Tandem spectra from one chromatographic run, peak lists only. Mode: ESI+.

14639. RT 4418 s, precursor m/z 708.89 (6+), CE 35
strong (>30%): 1982.994 1931.364 1993.774 1981.518
medium (5-30%): 1952.092 1998.893 1994.552 1989.114 1904.584 1971.928 976.914 1977.244 692.256 801.349

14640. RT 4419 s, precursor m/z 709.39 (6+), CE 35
strong (>30%): 1963.582 1982.152
medium (5-30%): 1995.345 1998.700 1984.777 1885.297 1969.982 1954.905 781.557 801.861 1001.514 1987.979 1960.474 1975.747

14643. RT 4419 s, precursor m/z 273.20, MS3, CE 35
strong (>30%): 255.263 189.176 147.086 109.001
medium (5-30%): 106.927 123.055 136.939 245.328 133.079 94.983 121.048 97.072 124.936 207.403

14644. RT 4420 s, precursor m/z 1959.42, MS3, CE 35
strong (>30%): 1954.187 1940.890 1913.813 1937.823 1935.616
medium (5-30%): 1939.937 1934.319 1933.508 1826.145 1896.346 1924.399 1815.701 1889.170 1928.039

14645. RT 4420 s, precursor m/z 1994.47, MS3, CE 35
strong (>30%): 1984.007 1976.522 1950.604 1929.128 1868.635 1897.734 1804.178 1933.720
medium (5-30%): 1981.647 1848.026 1964.145 1986.450 1899.842 1962.979

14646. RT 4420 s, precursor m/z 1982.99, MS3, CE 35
strong (>30%): 1978.247
medium (5-30%): 1976.522 1958.458 1858.432 1974.319 1952.193 1956.884 1935.635 1941.700
weak (<5%): 1968.656 1940.121 1966.879 1971.024 1926.681

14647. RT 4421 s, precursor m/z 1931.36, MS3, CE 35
strong (>30%): 1920.720 1918.989 1903.172 1871.581 1926.371 1900.206 1850.638 1913.060 1921.483
medium (5-30%): 1874.893 1881.595 1929.125 1889.246 1860.773

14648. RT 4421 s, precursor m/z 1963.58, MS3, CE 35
strong (>30%): 1906.757 1838.365 1944.344 1836.478 1953.617 1949.619 1952.557 1936.229 1863.846 1853.647
medium (5-30%): 1848.211 1939.312 1960.168 1948.403

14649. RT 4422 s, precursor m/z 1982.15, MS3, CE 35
strong (>30%): 1946.700 1970.587 1922.791 1946.004 1968.897 1918.143 1972.209 1850.492 1887.326 1971.522 1891.708
medium (5-30%): 1977.189 1952.041 1963.174

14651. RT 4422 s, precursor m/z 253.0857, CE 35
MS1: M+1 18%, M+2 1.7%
strong (>30%): 151.010
medium (5-30%): 238.176 235.207 129.059 152.094 194.161
weak (<5%): 197.193 239.184 212.244 193.133 225.143 226.033 217.192 123.122

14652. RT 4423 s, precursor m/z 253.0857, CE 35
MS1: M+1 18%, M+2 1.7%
strong (>30%): 151.069
medium (5-30%): 238.082 151.988 239.217 196.944 128.921 225.177 167.079
weak (<5%): 226.015 179.170 182.123 185.100 251.066 180.190

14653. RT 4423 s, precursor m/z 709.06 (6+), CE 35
strong (>30%): 976.924 802.414 1989.077 1987.651 761.978 798.383 1857.487 1001.425 1994.153 1971.441 776.046 951.916 1902.205 795.605

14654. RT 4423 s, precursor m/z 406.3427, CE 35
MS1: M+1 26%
strong (>30%): 291.184 333.350
medium (5-30%): 388.745 134.861
weak (<5%): 311.724 166.103 371.372 373.380 357.182 339.284 240.928

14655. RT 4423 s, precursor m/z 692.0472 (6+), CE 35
strong (>30%): 1965.042 1957.742 1998.927 781.515 1997.153 778.189 782.215 756.070 733.451 1989.623 1980.517 1935.390
medium (5-30%): 1994.814 1960.525

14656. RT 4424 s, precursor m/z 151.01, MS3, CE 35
strong (>30%): 54.763
medium (5-30%): 106.939

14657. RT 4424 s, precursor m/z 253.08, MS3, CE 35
strong (>30%): 129.999

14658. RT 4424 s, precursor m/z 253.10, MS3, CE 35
strong (>30%): 151.082 237.942 195.397 128.961
medium (5-30%): 147.049

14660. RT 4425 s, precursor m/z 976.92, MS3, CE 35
strong (>30%): 965.092 952.407
medium (5-30%): 919.079 795.313 775.424 868.934 447.001 720.117 419.133 697.566 837.494 297.167
weak (<5%): 939.668 913.315

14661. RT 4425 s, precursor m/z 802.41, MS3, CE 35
strong (>30%): 733.397 776.627 760.182 654.558 734.589
medium (5-30%): 515.449 732.241 705.378 375.994 556.730

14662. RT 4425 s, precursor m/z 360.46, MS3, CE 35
strong (>30%): 331.462 343.362
medium (5-30%): 317.522 333.328 316.304 119.039
weak (<5%): 332.195 160.823 300.244 280.323 266.368 175.331

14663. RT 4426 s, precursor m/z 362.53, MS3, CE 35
strong (>30%): 345.484
medium (5-30%): 268.310 333.463
weak (<5%): 109.051

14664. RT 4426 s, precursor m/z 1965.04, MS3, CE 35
strong (>30%): 1945.375 1861.938 1889.090 1955.326
medium (5-30%): 1962.741 1961.909 1949.105 1935.736 1856.701 1947.129 1944.616 1929.558 1891.518 1946.434

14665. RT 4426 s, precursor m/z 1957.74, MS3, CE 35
strong (>30%): 1952.676 1915.254 1931.486
medium (5-30%): 1912.541 1887.567 1948.421 1838.901 1895.714 1942.419 1955.497 1902.385 1885.445 1906.361 1909.412

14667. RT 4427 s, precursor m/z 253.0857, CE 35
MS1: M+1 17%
strong (>30%): 151.017
medium (5-30%): 238.166 225.085 197.239 239.107 167.152 211.087 169.192
weak (<5%): 165.809 193.222 129.054 123.017 139.150 151.968

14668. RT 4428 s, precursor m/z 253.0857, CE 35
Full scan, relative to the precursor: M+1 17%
strong (>30%): 150.996
medium (5-30%): 238.127 225.013 151.908 239.157 226.161 236.192 167.036 195.169 235.166
weak (<5%): 197.105 129.004 170.035 143.990

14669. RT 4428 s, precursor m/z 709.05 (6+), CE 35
strong (>30%): 1988.355 798.365 1977.930 795.339 1957.313 1993.270 1990.103 977.158 801.401 1998.045 1973.243 796.084 1952.481 802.366

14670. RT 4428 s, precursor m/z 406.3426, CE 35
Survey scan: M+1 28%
strong (>30%): 360.434
weak (<5%): 291.123 389.337

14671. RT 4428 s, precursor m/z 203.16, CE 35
strong (>30%): 185.012
weak (<5%): 185.982 157.972

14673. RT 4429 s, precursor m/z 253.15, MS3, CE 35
strong (>30%): 151.119

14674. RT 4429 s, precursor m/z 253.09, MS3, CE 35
strong (>30%): 151.104 169.035 238.198 197.269
medium (5-30%): 251.266 225.085 115.070

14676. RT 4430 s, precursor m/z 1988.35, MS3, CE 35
strong (>30%): 1928.280 1942.174 1904.176 1935.508 1928.898 1912.214 1970.593 1966.210 1960.538
medium (5-30%): 1969.882 1862.607 1980.484 1884.158 1783.436

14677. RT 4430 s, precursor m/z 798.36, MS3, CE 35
strong (>30%): 788.310 708.393 404.258 642.629
medium (5-30%): 786.349 776.293 621.675 775.189

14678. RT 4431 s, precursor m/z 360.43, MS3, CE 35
strong (>30%): 331.502 343.545
medium (5-30%): 317.261
weak (<5%): 333.495 119.219 122.049 334.620 133.166

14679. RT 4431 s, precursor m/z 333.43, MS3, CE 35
strong (>30%): 94.821 88.459

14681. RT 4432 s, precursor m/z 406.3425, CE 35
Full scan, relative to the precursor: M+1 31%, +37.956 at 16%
strong (>30%): 360.445
weak (<5%): 291.275

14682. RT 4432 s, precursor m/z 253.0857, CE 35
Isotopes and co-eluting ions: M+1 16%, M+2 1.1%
strong (>30%): 150.992
medium (5-30%): 152.063 238.108 197.203 225.104 235.051 239.109 226.102 167.161
weak (<5%): 128.905 129.988 236.126

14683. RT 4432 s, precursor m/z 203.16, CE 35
strong (>30%): 185.092
weak (<5%): 183.227 131.965

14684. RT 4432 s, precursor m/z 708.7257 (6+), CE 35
strong (>30%): 1994.898 976.490 801.756
medium (5-30%): 692.105 1001.266 798.290 781.487 951.889 977.125 761.564 1885.378 789.832 827.984 1990.953

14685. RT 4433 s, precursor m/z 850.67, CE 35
strong (>30%): 830.580 827.651 722.378 775.955 831.673 839.724 755.963 836.240 796.723 791.301
medium (5-30%): 842.028 584.700 808.730 735.913

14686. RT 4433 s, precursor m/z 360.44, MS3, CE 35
strong (>30%): 331.391 343.496
medium (5-30%): 333.318 119.018 317.422
weak (<5%): 122.030 316.394 332.020 266.549

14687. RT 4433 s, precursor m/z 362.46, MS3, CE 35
strong (>30%): 345.502
medium (5-30%): 177.330 346.661 268.482
weak (<5%): 280.395 124.114

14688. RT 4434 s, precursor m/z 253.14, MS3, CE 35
strong (>30%): 150.994 225.115 197.288
medium (5-30%): 165.049 238.415 176.097 190.986 251.320

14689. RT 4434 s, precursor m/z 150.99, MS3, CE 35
strong (>30%): 94.982 132.817 122.856

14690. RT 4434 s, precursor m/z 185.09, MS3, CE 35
strong (>30%): 152.926
medium (5-30%): 135.350
weak (<5%): 156.951 170.209

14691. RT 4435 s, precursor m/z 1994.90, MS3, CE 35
strong (>30%): 1987.889 1964.245 1965.273 1986.474
medium (5-30%): 1992.722 1932.523 1948.728 1991.876 1951.120 1941.070 1937.298 1976.524 1969.303 1943.274

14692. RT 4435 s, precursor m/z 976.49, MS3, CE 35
strong (>30%): 951.672 920.264 892.496 770.239 914.238
medium (5-30%): 941.228 447.068 747.022 940.091 535.946 904.989 950.611 910.572 809.143

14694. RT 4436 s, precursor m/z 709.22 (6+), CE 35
strong (>30%): 1949.098 1996.946 976.990 798.580 1952.228 801.793 1995.739 781.414 1975.700 1001.059 976.349
medium (5-30%): 1981.033 692.335 796.209

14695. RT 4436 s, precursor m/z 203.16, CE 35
strong (>30%): 185.086
weak (<5%): 157.183 109.014 182.021 175.073

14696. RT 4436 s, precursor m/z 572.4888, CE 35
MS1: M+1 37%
strong (>30%): 439.487 327.328 383.446 411.425
medium (5-30%): 355.335 299.168 554.352
weak (<5%): 536.349 506.164 537.486 469.508 489.246 501.991 531.052

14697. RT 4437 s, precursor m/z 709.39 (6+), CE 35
strong (>30%): 1977.245 802.056 976.701 1001.233 692.285 795.091 781.560 1955.745 761.834 1918.066 1967.465 801.183
medium (5-30%): 674.251 677.174

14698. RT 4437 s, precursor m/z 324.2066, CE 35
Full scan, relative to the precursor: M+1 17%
strong (>30%): 268.134
weak (<5%): 212.161

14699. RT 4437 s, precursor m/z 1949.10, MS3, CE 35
strong (>30%): 1928.075 1932.421 1914.273
medium (5-30%): 1896.136 1910.112 1938.164 1942.352 1863.859 1938.907 1894.019 1891.681 1923.543 1871.504
weak (<5%): 1944.924

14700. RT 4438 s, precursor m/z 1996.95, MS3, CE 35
strong (>30%): 1951.745 1976.740
medium (5-30%): 1940.508 1937.831 1970.711 1989.789 1922.382 1971.524 1983.750 1994.334 1934.083 1784.929 1935.372 1973.606

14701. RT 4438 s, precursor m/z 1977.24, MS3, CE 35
strong (>30%): 1964.853 1970.903 1973.230 1969.961 1937.651 1960.270 1954.176
medium (5-30%): 1950.875 1933.458 1855.838 1919.241 1957.649 1905.298 1948.308

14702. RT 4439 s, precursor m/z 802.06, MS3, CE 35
strong (>30%): 770.388 791.099 381.289 771.445 674.192 781.872 691.955 665.612 589.067
medium (5-30%): 782.600 753.144 546.532 327.138 419.489

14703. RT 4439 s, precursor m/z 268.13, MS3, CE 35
strong (>30%): 212.071
weak (<5%): 252.230

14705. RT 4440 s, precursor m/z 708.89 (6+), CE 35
strong (>30%): 1977.866 976.583 801.617 781.589 798.385 1984.699 795.184 1001.107 761.640 1989.233 1888.825 1999.962 692.248 951.692

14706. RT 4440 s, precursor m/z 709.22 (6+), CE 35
strong (>30%): 976.632 798.645 801.977 795.684 692.168 781.595 951.851 801.231 1998.384 776.012 1907.317 1001.360 1942.705 761.789

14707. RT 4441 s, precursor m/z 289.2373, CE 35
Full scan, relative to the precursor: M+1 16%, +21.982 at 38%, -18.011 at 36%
strong (>30%): 271.063
medium (5-30%): 266.869
weak (<5%): 171.024 259.223 187.121 193.143 176.117

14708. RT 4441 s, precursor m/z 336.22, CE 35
strong (>30%): 182.008
medium (5-30%): 318.065 164.951 290.024 135.997

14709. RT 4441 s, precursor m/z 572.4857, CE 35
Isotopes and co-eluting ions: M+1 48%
strong (>30%): 439.459 327.244 355.410
medium (5-30%): 299.339 554.547 466.003 411.440 384.121 541.999
weak (<5%): 524.566 366.373 563.594 531.068

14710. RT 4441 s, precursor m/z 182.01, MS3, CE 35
strong (>30%): 164.993
medium (5-30%): 136.005

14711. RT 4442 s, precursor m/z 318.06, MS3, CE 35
strong (>30%): 290.261 166.136 179.819 289.616
medium (5-30%): 234.431 272.518 164.079 299.998 170.303

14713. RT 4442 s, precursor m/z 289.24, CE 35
strong (>30%): 271.173
medium (5-30%): 253.046 258.316
weak (<5%): 229.267 171.064 259.296 218.766 214.886 247.019 272.319 206.983 260.201

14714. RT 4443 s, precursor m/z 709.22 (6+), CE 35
strong (>30%): 798.296 1995.510 1986.674 781.512 795.509 1983.916 977.017 761.895 1981.906 802.211 1994.696 801.507 976.289 1001.240

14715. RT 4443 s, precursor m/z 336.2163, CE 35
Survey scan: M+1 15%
strong (>30%): 182.054
medium (5-30%): 318.124 289.919 164.925 136.026

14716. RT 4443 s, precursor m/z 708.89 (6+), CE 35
strong (>30%): 1977.921 1928.613 976.666 1988.882
medium (5-30%): 801.598 692.389 761.706 952.018 1955.471 792.761 795.820 781.335 747.796 794.598

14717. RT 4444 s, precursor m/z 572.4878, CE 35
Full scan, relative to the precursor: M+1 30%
strong (>30%): 439.474 327.268
medium (5-30%): 411.487 383.356 299.356 554.201 415.268 395.261
weak (<5%): 340.148 473.551 555.535 539.690 425.185 442.071

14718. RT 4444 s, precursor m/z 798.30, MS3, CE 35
strong (>30%): 732.530 740.487 742.143 772.569 487.401 400.956 629.483
medium (5-30%): 752.118 419.446 781.549 761.757

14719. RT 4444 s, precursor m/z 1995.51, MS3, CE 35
strong (>30%): 1981.141 1993.927
medium (5-30%): 1980.308 1979.453 1893.284 1967.508 1954.120 1968.983 1989.431 1950.443 1877.815 1915.608 1990.293 1939.913

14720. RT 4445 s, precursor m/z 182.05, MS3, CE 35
strong (>30%): 164.953
medium (5-30%): 136.018

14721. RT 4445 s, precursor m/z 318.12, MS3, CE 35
strong (>30%): 290.051 166.089
medium (5-30%): 135.980 299.813 272.358 119.957 218.973 276.534

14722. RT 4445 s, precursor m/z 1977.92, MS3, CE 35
strong (>30%): 1964.906 1843.332 1970.049
medium (5-30%): 1935.294 1932.150 1938.811 1905.473 1968.465 1967.104 1894.897 1814.109 1952.803 1973.485 1963.234

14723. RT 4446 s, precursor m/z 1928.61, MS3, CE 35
strong (>30%): 1920.151 1866.965 1927.034
medium (5-30%): 1838.049 1821.335 1925.199 1917.080 1894.944 1854.333 1893.669 1897.637 1828.612 1892.589 1902.291

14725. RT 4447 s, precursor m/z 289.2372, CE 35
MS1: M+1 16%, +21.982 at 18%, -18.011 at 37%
strong (>30%): 271.153
medium (5-30%): 253.016 272.074
weak (<5%): 165.021 202.247 227.282 191.888

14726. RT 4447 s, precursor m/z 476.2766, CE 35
strong (>30%): 335.400
medium (5-30%): 458.155

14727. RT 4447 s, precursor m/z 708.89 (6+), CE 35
strong (>30%): 781.408 976.477 1967.079 802.006 795.773 798.082 692.329 1001.310 1964.944 761.755 821.608 951.758
medium (5-30%): 1947.033 776.024

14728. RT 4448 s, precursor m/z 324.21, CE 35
strong (>30%): 268.163

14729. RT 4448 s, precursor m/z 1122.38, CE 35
strong (>30%): 1008.541 1092.432 1064.339
medium (5-30%): 1074.066 1106.323 922.775 972.894 1015.640 1036.106 1088.479 742.514 1059.214 898.535 990.260

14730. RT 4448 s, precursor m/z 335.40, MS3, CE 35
strong (>30%): 261.251 243.181 173.118 146.949 145.137 161.077 159.063 163.114 149.110 133.010 119.032 123.136 135.212 120.851

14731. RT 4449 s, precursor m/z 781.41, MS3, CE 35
strong (>30%): 762.066 734.436 761.462 770.063 717.617
medium (5-30%): 373.402 740.174 668.639 376.187
weak (<5%): 545.524

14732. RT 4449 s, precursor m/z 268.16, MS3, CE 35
strong (>30%): 212.051
weak (<5%): 252.195

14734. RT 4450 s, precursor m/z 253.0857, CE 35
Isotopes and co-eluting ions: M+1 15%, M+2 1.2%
strong (>30%): 151.030
medium (5-30%): 235.141 225.139 238.150 197.066 129.028 185.027
weak (<5%): 169.017 180.918 179.174 183.171 234.062 151.998 161.162

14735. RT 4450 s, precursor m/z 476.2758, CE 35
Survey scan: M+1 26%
strong (>30%): 335.373
medium (5-30%): 458.248

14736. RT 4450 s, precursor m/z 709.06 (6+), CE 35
strong (>30%): 976.457 801.803 951.799 795.740 781.384 761.692 1957.001 1001.205 1976.911 692.347
medium (5-30%): 1967.662 777.833 794.922 1878.297

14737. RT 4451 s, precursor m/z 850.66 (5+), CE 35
strong (>30%): 1001.283 976.518 951.899 1970.881 1953.822 1942.396 1918.555 1985.407
medium (5-30%): 1982.157 977.220 1996.857 1002.320 830.579 798.399

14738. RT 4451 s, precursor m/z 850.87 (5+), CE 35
strong (>30%): 1001.352 976.685 951.901 1958.156 1002.273
medium (5-30%): 919.704 977.331 940.966 1965.910 882.713 965.226 801.451 778.684 970.045

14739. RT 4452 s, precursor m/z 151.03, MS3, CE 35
strong (>30%): 95.233 107.037 76.699

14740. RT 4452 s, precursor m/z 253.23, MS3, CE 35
strong (>30%): 252.980

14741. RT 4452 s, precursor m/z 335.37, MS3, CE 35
strong (>30%): 172.996 261.455 144.987 121.089 106.986 135.180 105.095 160.662 119.044 243.181
medium (5-30%): 133.059 159.179 187.090 275.220

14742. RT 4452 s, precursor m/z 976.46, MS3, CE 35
strong (>30%): 952.541 951.352 850.090 902.872 597.389 809.738 336.922
medium (5-30%): 913.588 829.172

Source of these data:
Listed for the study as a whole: food metagenome, blank sample
Acquired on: LTQ-FT (Thermo Fisher Scientific)
Sample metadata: food: Cheese (Parmesan); organism: food metagenome
Title: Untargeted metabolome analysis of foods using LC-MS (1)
